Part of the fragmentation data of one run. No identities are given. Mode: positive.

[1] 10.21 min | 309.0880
          Mass  Rel. Int. [%]
      207.9981             20
      225.8841             15
      247.0081             14
      262.2241             12
      263.0540             93
      264.0620             17
      265.0701             44
      265.9980             14
      280.1601             27
      281.1121            100
      282.1591             15
      290.0601             39
      291.0041             42
      292.1701             17

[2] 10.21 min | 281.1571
          Mass  Rel. Int. [%]
      168.1111             73
      169.0991             14
      170.1270             17
      196.0791             74
      225.1380             22
      235.1241             78
      237.2331             18
      251.0771             54
      253.1251             71
      254.1291             26
      262.0040             18
      263.0891            100
      264.0781             35
      265.1731             16

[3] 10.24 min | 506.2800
          Mass  Rel. Int. [%]
      171.0711              6
      233.1641              5
      261.1490              9
      318.1551             51
      319.1581              9
      336.1701              9
      403.2230             59
      404.1801             13
      431.2760            100
      432.2000             21
      488.2030              4

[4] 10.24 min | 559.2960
          Mass  Rel. Int. [%]
      318.1960              6
      335.2271              5
      403.2450              6
      431.2931             14
      446.1891             23
      447.2131              5
      457.2281              5
      488.2251              8
      514.2590             17
      515.2290              7
      531.2880            100
      532.2360             32
      541.2290             43
      542.2291             14

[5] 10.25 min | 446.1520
          Mass  Rel. Int. [%]
      188.0991             23
      290.1180              4
      299.2020              5
      318.1601              6
      333.0780              4
      375.1241              6
      401.3311              8
      418.1301            100
      419.2211             25
      428.2101             11

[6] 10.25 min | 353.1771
          Mass  Rel. Int. [%]
      210.1161             28
      227.1861             11
      228.1361             32
      241.1381             12
      243.1231              9
      255.0931             18
      257.1121             14
      269.1530             22
      279.1581             16
      307.1731            100
      308.1541             18
      325.1561             26
      335.1530             71
      336.1151             14

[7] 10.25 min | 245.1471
          Mass  Rel. Int. [%]
       70.0641             26
      121.1131             14
      188.8521              4
      199.1080              4
      200.1561              6
      217.1481            100
      218.0761             22

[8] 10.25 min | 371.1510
          Mass  Rel. Int. [%]
      227.1801             20
      255.0731             53
      256.0740             10
      323.2341             68
      324.1550              8
      325.0871              7
      326.1241              7
      335.1020              8
      342.1300              7
      343.1611             31
      344.1331              7
      352.1691              7
      353.1540            100
      354.0621             26

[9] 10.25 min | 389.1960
          Mass  Rel. Int. [%]
      245.1701              7
      323.2291             61
      324.2090              5
      344.1761              3
      353.2071              7
      361.1860              3
      362.2261              3
      370.1821              5
      371.2151            100
      372.1371             11

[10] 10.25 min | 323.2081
          Mass  Rel. Int. [%]
      135.0571              4
      141.1601              4
      164.0921             51
      165.1200              4
      210.0821             71
      211.0810              6
      277.1801            100
      278.1060             18

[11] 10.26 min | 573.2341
          Mass  Rel. Int. [%]
      403.1880              7
      507.1470              7
      516.2271            100
      517.2571             11
      526.2061              7
      528.1730             15
      536.1111             16
      537.2610             10
      538.1470             11
      545.1871             13
      546.0660             11
      554.2141             46
      555.1340             32
      556.1880             32

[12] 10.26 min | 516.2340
          Mass  Rel. Int. [%]
      375.1620             12
      402.4411              5
      403.1590            100
      404.0700              6
      470.2501             18

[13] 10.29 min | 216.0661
          Mass  Rel. Int. [%]
       81.1021             62
      136.0891              8
      148.0951            100
      173.1111             14
      188.1261             50
      188.9931              5
      198.0411              3

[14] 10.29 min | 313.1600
          Mass  Rel. Int. [%]
      164.0750             84
      212.0191             38
      222.1080             42
      223.2001             27
      266.1281             70
      267.1130             87
      268.1471             49
      269.1701             50
      284.1210             55
      285.0710             63
      286.1731             70
      294.1421             26
      295.1851             69
      296.1800            100

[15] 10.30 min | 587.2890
          Mass  Rel. Int. [%]
      243.0681             30
      261.2161             25
      305.1960             54
      331.2101             23
      349.2081             45
      393.1990             26
      437.1750             37
      455.2521             28
      499.2440             62
      543.2170            100
      551.2131             27
      558.2321             24
      568.2731             98
      569.1820             68

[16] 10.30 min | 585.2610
          Mass  Rel. Int. [%]
      421.2101             13
      439.2281             17
      470.1270             18
      520.1720             18
      539.2131             14
      540.1740             17
      548.1840             21
      549.2030             25
      550.2531             25
      556.2051             16
      558.2711             15
      566.2010             79
      567.1771            100
      568.1950             85

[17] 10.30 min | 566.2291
          Mass  Rel. Int. [%]
      435.2160             14
      453.2050             20
      475.1221             14
      488.1080             15
      489.1710             19
      490.1021             30
      491.2681             17
      506.2061             40
      518.1880             40
      535.6541             14
      542.2090             13
      548.1371            100
      549.1390             41
      553.2870             19

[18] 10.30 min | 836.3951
          Mass  Rel. Int. [%]
      399.2180            100
      400.2071             13
      438.1770             15
      456.2061             58
      551.2260             14
      666.2731             47
      667.3791             15
      703.3080             12
      721.3661             30
      722.2640             18
      723.2661             11
      739.2640             17
      808.3911             17
      818.4020             25

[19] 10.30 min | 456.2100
          Mass  Rel. Int. [%]
      171.0530             12
      284.1630             12
      286.2320             53
      287.0930             11
      302.2870             10
      341.0990             37
      343.1391             13
      381.1221              8
      410.2031             31
      411.2681             11
      428.2151            100
      429.1851             16
      438.1761             55
      439.1731              9

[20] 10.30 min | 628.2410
          Mass  Rel. Int. [%]
      512.3491             10
      538.2350             17
      561.2430             12
      580.0861             10
      581.1720             15
      583.1280             12
      591.2761             13
      592.1470             18
      598.1221             10
      599.1430             14
      600.2140             15
      609.2070            100
      610.2600             74
      611.2501             33

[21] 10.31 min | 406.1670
          Mass  Rel. Int. [%]
      317.1100             15
      335.1680             30
      336.1390            100
      337.1120             10
      360.1260             12
      388.1291              7

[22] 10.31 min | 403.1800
          Mass  Rel. Int. [%]
      238.2171              3
      289.1110              4
      290.1460              4
      355.0891            100
      356.0701              4
      357.0641              7
      358.1571              4
      373.1341             25
      375.1771              7
      385.1850             23
      386.1390              7

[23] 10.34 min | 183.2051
          Mass  Rel. Int. [%]
       70.0221              5
       86.0861              4
      127.1151             19
      138.1481            100
      139.1371              8
      155.1321             99
      156.1161              8

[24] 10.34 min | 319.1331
          Mass  Rel. Int. [%]
      153.0791             13
      164.0511             19
      166.1261             17
      181.1310             20
      194.0981            100
      195.0881             15
      209.2201             23
      222.1261             11
      235.0801             43
      236.0291             11
      263.0750             13
      291.2021             40
      292.2440              8
      301.1221              7

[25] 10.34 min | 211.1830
          Mass  Rel. Int. [%]
       69.9811             37
       86.0931             61
       87.1080              3
      138.1031             12
      155.1491             15
      166.0760              8
      182.1591              9
      183.2051            100
      184.1060              9
      194.1381             19
      195.0641              4

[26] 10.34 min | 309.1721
          Mass  Rel. Int. [%]
      139.0840             11
      165.1250             76
      166.0741             13
      171.0590             20
      198.0741             21
      211.1391             23
      212.1411             61
      233.1821             13
      239.1021              8
      253.1211             35
      280.1601             10
      281.1530            100
      282.1301             25
      293.0930             43

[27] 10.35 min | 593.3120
          Mass  Rel. Int. [%]
      256.0530              5
      284.1210             10
      310.2021             14
      462.1811              5
      480.2620             99
      481.2831             30
      557.2411              4
      565.3181            100
      566.3240             30
      574.2060             20
      575.2330             19
      576.3171              6

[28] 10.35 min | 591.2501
          Mass  Rel. Int. [%]
      375.1240             25
      403.1380             33
      525.2031             24
      546.3251             23
      547.1630             28
      554.2480             35
      555.2881             38
      556.2510             25
      560.2980             24
      562.1151             21
      563.2531             28
      572.1940             86
      573.2581            100
      574.2261             82

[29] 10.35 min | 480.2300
          Mass  Rel. Int. [%]
      169.1280              8
      171.0311              4
      197.1431             19
      281.9971              5
      284.2090              6
      310.1880            100
      311.1350             17
      381.1550             15
      423.2250             26
      424.1190              6
      451.1721              5
      452.1691             13
      461.2231              4
      462.2021              7

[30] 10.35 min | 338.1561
          Mass  Rel. Int. [%]
      172.1441              4
      184.0541             20
      186.0561              3
      292.1301              5
      310.2040             18
      320.1630            100
      321.0551              5

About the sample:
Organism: Trichophyton erinacei
MS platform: Orbitrap Fusion
This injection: strain: IMI 101051; material: culture broth extract; medium: Sabouraud dextrose broth; extract: HP-20 resin, acetone eluate
Data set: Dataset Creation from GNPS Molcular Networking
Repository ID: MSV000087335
